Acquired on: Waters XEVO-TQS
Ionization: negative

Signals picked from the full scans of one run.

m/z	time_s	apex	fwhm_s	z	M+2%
117.281	496	7.2e6	13	-	-
116.576	496	7.0e6	16	-	-
116.512	496	5.2e6	16	-	-
210.753	496	2.8e6	47	-	-
466.561	496	2.0e6	16	-	-
477.955	496	1.4e6	37	-	-
117.025	499	1.0e7	13	-	-
151.085	499	3.9e6	13	-	-
150.701	499	2.9e6	18	-	-
151.021	499	2.7e6	32	-	-
199.037	502	7.1e6	26	-	-
198.845	502	7.0e6	11	-	-
199.101	502	6.6e6	11	-	-
198.909	502	6.4e6	11	-	-
197.821	502	5.7e6	13	-	-
197.756	502	5.4e6	13	-	-
198.973	502	5.2e6	8	-	-
198.781	502	4.8e6	24	-	-
199.165	502	3.9e6	13	-	-
198.461	502	3.8e6	8	-	-
198.269	502	3.5e6	13	-	-
198.525	502	2.8e6	26	-	-
118.881	502	1.7e6	40	-	-
110.686	504	4.8e6	13	-	-
191.610	504	3.6e6	13	-	-
294.937	507	7.6e6	11	-	-
191.482	507	7.5e6	13	-	-
110.942	507	7.3e6	13	-	-
294.745	507	7.1e6	16	-	-
294.809	507	6.7e6	13	-	-
111.070	507	6.1e6	16	-	-
191.546	507	6.1e6	13	-	-
191.931	507	5.7e6	13	-	-
192.059	507	5.6e6	13	-	-
191.867	507	5.5e6	16	-	-
191.739	507	5.4e6	13	-	-
192.251	507	4.9e6	18	-	-
111.198	507	4.7e6	42	-	-
110.750	507	4.7e6	11	-	-
294.489	507	4.6e6	34	-	-
191.803	507	4.5e6	13	-	-
192.187	507	4.4e6	11	-	-
294.361	507	4.3e6	8	-	-
192.123	507	4.0e6	32	-	-
110.558	507	4.0e6	8	-	-
295.193	507	3.9e6	13	-	-
337.124	507	3.6e6	16	-	-
336.612	507	3.2e6	24	-	-
337.188	507	3.2e6	16	-	-
110.622	507	3.0e6	11	-	-
336.548	507	2.9e6	21	-	-
193.019	507	2.7e6	34	-	-
110.494	507	2.5e6	13	-	-
192.955	507	2.0e6	18	-	-
252.941	507	1.7e6	26	-	-
141.289	507	1.4e6	26	-	-
140.969	507	1.4e6	21	-	-
295.129	510	6.0e6	11	-	-
338.020	510	5.7e6	8	-	-
338.084	510	5.5e6	13	-	-
191.995	510	4.7e6	18	-	-
191.675	510	4.5e6	18	-	-
337.892	510	4.5e6	8	-	-
133.223	510	2.7e6	42	-	-
132.646	510	2.6e6	53	-	-
338.276	510	2.6e6	18	-	-
336.804	510	2.4e6	13	-	-
146.667	510	1.9e6	21	-	-
336.676	510	1.8e6	24	-	-
210.433	510	1.6e6	16	-	-
336.356	512	6.6e6	18	-	-
297.114	512	6.3e6	11	-	-
296.794	512	6.2e6	8	-	-
337.828	512	5.2e6	21	-	-
336.740	512	5.2e6	16	-	-
296.922	512	4.9e6	18	-	-
336.996	512	4.7e6	18	-	-
296.858	512	4.3e6	13	-	-
337.316	512	4.2e6	24	-	-
146.859	512	4.2e6	11	-	-
336.484	512	3.9e6	11	-	-
297.242	512	3.8e6	18	-	-
337.444	512	3.5e6	16	-	-
297.178	512	3.2e6	11	-	-
296.986	512	3.1e6	13	-	-
297.050	512	3.1e6	18	-	-
297.306	512	2.9e6	13	-	-
293.849	512	2.8e6	29	-	-
296.730	512	2.8e6	24	-	-
147.115	512	2.8e6	13	-	-
296.410	512	2.6e6	13	-	-
147.051	512	2.5e6	37	-	-
146.923	512	2.1e6	11	-	-
121.122	512	2.1e6	40	-	-
337.252	512	1.8e6	24	-	-
253.069	512	1.4e6	21	-	-
253.133	512	1.3e6	18	-	-
141.161	512	1.3e6	16	-	-
149.036	515	1.1e7	11	-	-
148.908	515	1.0e7	11	-	-
